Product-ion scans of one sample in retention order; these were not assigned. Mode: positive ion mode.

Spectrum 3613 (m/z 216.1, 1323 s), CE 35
198.1:100 126.0:29

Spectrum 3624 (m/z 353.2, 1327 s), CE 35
335.1:3 322.1:100 310.1:60 292.1:3 191.0:64 160.0:55 148.0:10

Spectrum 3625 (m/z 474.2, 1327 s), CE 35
457.1:5 456.3:100 430.3:4 421.2:3 408.1:5 348.3:11 345.2:6 342.5:4 325.1:8 312.0:13 294.1:21 248.1:4 245.2:6 190.7:3 182.2:4

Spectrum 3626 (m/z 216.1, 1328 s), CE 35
198.0:100 126.0:27

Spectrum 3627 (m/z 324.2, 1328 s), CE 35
268.2:100 212.0:3

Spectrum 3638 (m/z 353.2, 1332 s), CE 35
335.2:4 322.1:100 310.1:52 191.0:55 159.9:50 147.9:10

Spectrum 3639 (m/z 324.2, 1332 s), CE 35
268.1:100

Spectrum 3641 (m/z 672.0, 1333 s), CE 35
654.0:18 638.1:18 627.8:24 626.0:6 567.6:15 540.3:30 538.1:13 510.1:18 509.1:15 491.9:52 480.2:100 479.2:21 463.1:15 397.4:31 335.7:16 286.9:6

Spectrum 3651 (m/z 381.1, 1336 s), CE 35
363.1:71 362.3:61 337.1:15 336.4:11 334.8:32 322.2:30 308.3:20 307.2:10 305.3:20 291.0:10 290.2:12 261.1:11 249.0:100 245.1:8 219.0:96 201.9:14 200.9:60 179.0:11

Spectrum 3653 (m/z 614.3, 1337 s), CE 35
605.2:7 596.3:26 539.3:6 517.1:5 503.0:19 485.2:100 484.2:22 458.3:4 451.7:9 443.5:4 424.0:4 422.1:8 356.0:28 355.3:31 346.9:17

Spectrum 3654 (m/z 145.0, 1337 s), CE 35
126.9:100 98.9:31 84.8:4

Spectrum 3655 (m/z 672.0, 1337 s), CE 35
653.6:46 626.2:51 543.1:60 525.2:14 524.3:80 492.2:19 455.2:100 423.0:84 392.7:14 389.0:36 307.1:61

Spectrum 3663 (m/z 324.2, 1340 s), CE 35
268.1:100 212.1:3

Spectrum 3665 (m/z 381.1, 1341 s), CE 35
371.7:15 363.2:89 362.2:26 353.4:17 336.0:22 335.2:40 322.3:22 291.0:72 281.3:15 260.3:16 250.1:13 249.1:91 228.1:13 219.1:100 209.3:9 201.0:81 179.1:18 161.7:18

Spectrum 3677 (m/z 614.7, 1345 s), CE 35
596.5:24 569.3:4 499.1:8 486.2:22 485.0:100 453.4:5 452.2:9 439.1:4 423.1:4 411.5:4 356.2:11 355.2:16 350.1:4 322.4:8 307.3:3 271.0:4 250.8:12

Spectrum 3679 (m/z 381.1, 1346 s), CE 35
363.2:100 362.2:20 344.3:22 337.0:13 335.2:37 322.3:11 320.6:11 316.9:17 308.3:19 305.2:30 290.7:29 249.0:56 227.0:15 219.1:86 218.4:14 202.0:16 200.9:83 179.1:15

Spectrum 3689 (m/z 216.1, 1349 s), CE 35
198.0:100 125.9:27

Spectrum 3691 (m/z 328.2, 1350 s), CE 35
309.9:4 166.1:61 120.9:100

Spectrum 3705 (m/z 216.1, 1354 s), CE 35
198.0:100 126.0:27

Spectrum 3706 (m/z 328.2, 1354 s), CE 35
166.0:60 120.9:100

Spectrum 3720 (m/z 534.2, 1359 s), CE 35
517.0:11 516.1:12 498.7:20 481.2:4 372.2:3 362.6:11 354.6:53 336.9:100 318.9:41 301.1:5 192.8:14 174.9:5

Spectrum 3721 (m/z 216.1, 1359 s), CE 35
198.1:100 125.9:29

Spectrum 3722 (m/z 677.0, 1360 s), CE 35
658.2:100 580.7:7 439.9:30 438.1:11 436.1:22 425.1:28 418.4:20 407.2:21 314.3:28

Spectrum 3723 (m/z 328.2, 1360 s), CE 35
310.1:7 166.0:58 120.9:100

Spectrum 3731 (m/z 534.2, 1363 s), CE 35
517.0:8 516.3:9 499.0:14 498.1:7 481.1:6 462.9:5 362.6:3 355.1:16 354.4:42 337.0:100 319.0:39 301.1:7 192.9:9 175.1:4

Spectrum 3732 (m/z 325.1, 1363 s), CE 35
288.8:10 269.2:18 268.1:100 212.1:3

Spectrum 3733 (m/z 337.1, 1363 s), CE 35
319.0:100 301.1:7 300.5:7 291.0:12 192.9:18 174.9:14 146.9:6 145.0:6 126.9:21

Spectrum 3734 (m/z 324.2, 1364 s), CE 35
268.1:100

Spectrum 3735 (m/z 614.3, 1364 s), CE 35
597.7:10 596.2:17 539.3:55 488.6:22 485.6:15 485.0:100 468.2:10 467.4:12 452.3:38 449.0:16 443.3:32 434.1:28 433.2:15 390.1:8 383.5:8 355.9:29 339.0:21 275.5:12

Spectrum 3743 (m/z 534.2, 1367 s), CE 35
516.3:12 498.9:20 480.9:8 362.7:7 354.7:64 337.0:100 318.9:55 301.0:4 192.8:11 174.9:5

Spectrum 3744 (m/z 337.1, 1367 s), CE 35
319.0:100 301.0:10 290.9:14 277.1:3 272.9:8 192.8:19 175.0:11 146.8:4 144.9:10 126.9:29

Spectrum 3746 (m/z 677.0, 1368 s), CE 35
599.9:45 515.3:100 497.2:92 464.0:75 212.9:41 201.1:93

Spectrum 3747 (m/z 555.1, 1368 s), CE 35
393.1:100 375.1:8

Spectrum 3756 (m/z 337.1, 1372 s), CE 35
319.1:100 318.4:9 301.1:21 290.9:15 273.0:8 247.0:3 192.9:17 174.9:15 146.9:5 144.9:5 127.0:27 108.9:5

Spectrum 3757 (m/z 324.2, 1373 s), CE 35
268.2:100 212.1:3

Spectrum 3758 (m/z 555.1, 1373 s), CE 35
393.1:100 375.1:5

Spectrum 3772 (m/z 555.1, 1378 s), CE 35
393.1:100

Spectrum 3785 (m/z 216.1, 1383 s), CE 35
198.1:100 125.9:26

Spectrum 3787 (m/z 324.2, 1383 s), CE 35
268.1:100 212.1:3

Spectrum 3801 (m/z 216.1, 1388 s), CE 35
198.1:100 156.0:3 126.0:27

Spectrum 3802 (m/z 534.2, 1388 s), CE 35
516.3:13 515.3:3 499.3:5 498.6:53 481.1:10 462.8:10 372.2:7 362.6:7 354.6:54 354.0:6 337.0:100 336.4:8 335.6:3 318.9:38 301.0:11 255.1:3 192.8:16

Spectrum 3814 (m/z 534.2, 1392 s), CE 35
526.9:24 516.7:8 515.8:11 498.9:75 498.0:16 480.4:5 463.1:8 427.2:6 363.1:8 362.1:10 354.9:33 354.2:15 336.9:100 335.8:7 319.0:60 301.0:8 243.1:13 193.0:15

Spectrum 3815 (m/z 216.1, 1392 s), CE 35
198.1:100 125.9:28

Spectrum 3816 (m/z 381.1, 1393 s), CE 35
371.8:27 363.3:96 362.6:82 345.0:22 344.0:21 337.1:23 335.7:21 322.2:32 321.2:21 316.5:30 297.1:20 260.3:24 252.1:28 251.0:92 249.1:40 219.0:72 202.0:20 201.1:100

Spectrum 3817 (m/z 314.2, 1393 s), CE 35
296.1:7 152.0:49 120.9:100 90.9:3

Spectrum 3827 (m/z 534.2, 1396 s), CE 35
517.2:3 516.4:21 498.7:67 498.0:17 481.1:10 462.8:3 371.9:5 354.8:14 353.9:7 336.9:100 319.1:28 318.3:5 300.8:3 192.9:3

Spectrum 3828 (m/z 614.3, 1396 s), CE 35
596.2:29 539.0:10 524.1:4 485.2:100 484.2:17 467.2:8 449.0:5 440.3:4 356.1:17 355.1:36 181.1:4

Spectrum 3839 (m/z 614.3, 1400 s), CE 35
596.1:35 573.3:3 539.1:3 485.2:100 484.6:45 467.0:8 442.9:3 439.0:4 434.1:18 427.2:7 421.8:13 410.2:10 356.1:29 355.1:33 289.0:7 262.7:4 200.2:5

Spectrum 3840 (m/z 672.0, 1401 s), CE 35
653.5:29 627.8:69 574.2:28 567.3:19 550.6:46 509.1:89 497.2:54 494.1:41 491.3:16 481.2:26 479.6:100 449.8:50 446.1:21 411.3:23 331.3:23 316.9:35 307.2:43 204.0:29

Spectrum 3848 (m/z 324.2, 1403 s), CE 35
268.1:100 212.1:3

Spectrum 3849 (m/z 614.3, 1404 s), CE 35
596.3:23 540.8:4 539.4:5 485.2:100 484.1:23 465.2:4 443.3:5 433.9:6 422.1:7 410.0:5 356.1:22 355.1:19

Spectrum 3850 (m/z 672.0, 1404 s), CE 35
653.3:30 587.3:61 552.9:57 551.3:33 491.8:78 481.0:42 479.6:100 463.6:12 456.2:26 381.1:77 346.4:43 330.0:15 306.1:13 259.2:24

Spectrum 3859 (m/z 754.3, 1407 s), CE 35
736.3:35 719.2:36 715.7:47 656.1:13 635.9:100 586.9:58 574.0:37 560.3:27 489.9:20 454.8:26 430.0:52 384.4:13 323.1:59 305.1:26 255.0:30

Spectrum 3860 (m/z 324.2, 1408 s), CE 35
268.1:100 212.1:3

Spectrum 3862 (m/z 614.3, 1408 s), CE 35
596.9:5 596.3:22 578.5:6 570.0:6 548.7:9 539.4:11 506.0:5 485.2:100 484.3:12 481.2:6 452.1:4 443.1:9 434.0:20 422.1:10 356.0:23 355.3:16 259.2:5 238.2:4

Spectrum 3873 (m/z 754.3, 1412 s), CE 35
719.4:61 718.8:100 692.0:22 670.4:18 636.1:6 622.2:10 587.2:21 585.7:56 579.6:22 562.2:55 556.2:35 555.5:16 490.2:37 437.0:29 323.1:32 304.5:13

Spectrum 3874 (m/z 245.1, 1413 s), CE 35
227.0:12 112.9:100

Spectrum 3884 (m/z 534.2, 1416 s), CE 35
499.0:25 498.3:5 481.0:14 463.1:9 444.9:4 372.1:8 354.8:8 354.0:6 336.9:100 319.0:15 318.3:4 300.8:4 192.9:14 175.0:4

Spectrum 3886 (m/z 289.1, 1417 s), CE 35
270.9:100 253.0:28 243.0:9 225.1:4 208.9:4 196.9:4 176.9:29 140.8:12 112.9:4 94.9:4

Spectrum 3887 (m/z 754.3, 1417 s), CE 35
736.6:24 718.7:100 717.4:17 621.4:47 586.7:45 572.7:13 566.5:20 558.6:9 502.1:16 455.2:20 436.8:18 424.1:24 361.0:13 343.1:15 323.2:52 322.4:12 264.8:7

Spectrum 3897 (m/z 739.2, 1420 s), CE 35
720.3:50 642.1:33 641.3:37 606.7:14 605.9:36 577.0:74 558.6:29 504.0:33 474.9:15 454.9:16 416.9:100 361.0:29 332.0:24 325.1:31 322.8:30 290.2:40 285.1:28 276.8:13

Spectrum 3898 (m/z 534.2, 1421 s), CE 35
516.9:3 499.1:20 498.3:5 480.9:13 463.2:5 354.8:8 353.9:4 337.0:100 319.0:17 300.8:3 192.9:15 174.9:3

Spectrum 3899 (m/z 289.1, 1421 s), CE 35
271.0:100 270.3:9 253.1:31 243.0:11 225.0:4 209.0:3 197.0:5 176.9:32 140.9:11 112.8:5 94.8:3

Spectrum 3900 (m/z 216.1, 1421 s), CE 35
198.0:100 125.9:27

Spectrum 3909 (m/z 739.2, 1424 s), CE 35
606.9:100 592.4:9 587.2:6 559.2:11 550.9:7 548.5:6 532.8:6 474.5:52 457.1:13 456.4:18 416.9:71 396.8:7 325.0:51 322.9:39 286.8:7 284.9:83 255.1:13 232.9:7

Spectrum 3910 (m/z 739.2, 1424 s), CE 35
722.2:42 611.0:41 608.5:40 606.9:100 487.2:44 475.1:34 431.2:60

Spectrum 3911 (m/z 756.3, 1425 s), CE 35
738.8:72 721.1:17 719.6:16 712.5:20 594.4:31 577.7:21 497.8:100 474.9:14 454.7:27 437.8:7 395.5:7 373.7:26

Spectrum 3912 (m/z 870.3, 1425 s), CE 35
739.0:43 738.3:58 606.8:68 588.9:13 588.2:14 533.1:13 474.9:75 456.6:17 454.8:20 436.3:16 418.7:31 416.9:63 342.8:25 325.0:34 322.8:77 284.9:100 284.2:20 255.1:15

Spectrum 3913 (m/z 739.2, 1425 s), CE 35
656.3:100 613.2:72 586.7:45 577.3:55 446.4:27 309.2:45

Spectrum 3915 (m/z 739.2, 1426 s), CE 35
652.6:12 607.0:100 606.4:44 589.1:16 587.1:17 474.6:80 457.0:47 454.4:26 437.1:13 418.9:15 416.9:79 342.7:47 325.1:21 322.6:51 285.0:62 270.2:30 230.8:27 229.3:19

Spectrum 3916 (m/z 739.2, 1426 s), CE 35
722.4:22 703.9:16 608.1:18 607.1:100 578.3:10 577.4:27 550.6:8 536.4:25 476.2:18 474.1:11 455.1:28 417.3:16 390.1:13 343.9:9 322.9:37 284.9:7

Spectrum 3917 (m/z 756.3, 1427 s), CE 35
738.6:100 720.4:9 683.8:7 676.0:7 673.4:3 609.4:14 606.5:11 576.4:12 564.0:17 560.5:14 511.4:5 468.2:6 455.9:10 436.8:5 417.3:4 323.2:10 284.8:5

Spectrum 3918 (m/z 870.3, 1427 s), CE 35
738.8:54 718.4:13 606.8:92 588.8:10 586.8:14 474.9:100 457.0:37 454.6:20 418.8:12 416.9:68 397.0:8 342.9:18 325.1:46 324.0:16 322.9:60 285.0:75 265.0:11 255.1:19

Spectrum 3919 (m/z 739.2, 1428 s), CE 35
723.0:100 571.2:52 409.2:46 396.4:99 255.0:26

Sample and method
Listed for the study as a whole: Daucus carota, Capsicum annuum, Malus pumila, Brassica oleracea var. italica
MS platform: LTQ-FT (Thermo Fisher Scientific)
Run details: tissue: peeled fruit; organism: Citrus sinensis; isolate: KDRI2022_SE62_KP011
Title: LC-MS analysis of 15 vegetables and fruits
